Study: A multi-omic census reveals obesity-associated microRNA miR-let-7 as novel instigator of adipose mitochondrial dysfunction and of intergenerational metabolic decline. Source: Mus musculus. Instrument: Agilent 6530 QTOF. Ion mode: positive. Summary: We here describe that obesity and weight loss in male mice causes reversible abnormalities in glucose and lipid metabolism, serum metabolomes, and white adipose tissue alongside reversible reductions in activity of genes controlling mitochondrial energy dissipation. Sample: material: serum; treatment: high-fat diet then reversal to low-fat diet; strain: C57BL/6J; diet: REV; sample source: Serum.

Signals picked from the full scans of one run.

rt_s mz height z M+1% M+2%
320 363.160 8.1e2 - - -
321 741.286 2.1e3 1 40 25
321 114.068 8.8e2 - - -
321 385.173 1.4e3 2 36 -
321 638.259 9.6e2 - - -
322 382.697 2.1e3 - - -
322 785.312 1.0e3 - - -
322 395.151 9.4e2 - - -
322 184.108 8.5e2 - - -
322 246.241 2.6e3 - - -
322 89.060 1.8e3 - - -
322 165.090 1.3e3 - - -
322 95.049 7.2e2 - - -
323 200.128 3.5e3 - - -
323 404.710 3.2e3 - - -
323 808.408 2.3e3 1 48 -
323 122.052 1.7e3 - - -
323 407.186 1.7e3 2 33 -
323 813.365 1.6e3 1 59 -
323 346.127 1.4e3 - - -
323 116.071 1.3e3 - - -
323 158.003 1.2e3 - - -
324 418.179 7.7e2 - - -
324 201.128 7.0e2 - - -
324 426.725 1.1e3 - - -
325 252.156 3.0e3 - - -
325 230.175 2.2e3 - - -
325 212.164 1.3e3 - - -
325 140.068 7.8e2 - - -
325 114.066 8.9e2 - - -
325 151.110 8.7e2 - - -
325 395.143 8.7e2 - - -
325 281.173 2.0e3 - - -
326 223.168 8.9e2 - - -
326 241.179 3.3e3 1 18 -
326 139.076 1.1e3 - - -
326 89.060 2.7e3 - - -
326 147.079 1.0e3 - - -
327 141.028 8.1e2 - - -
327 183.098 8.0e2 - - -
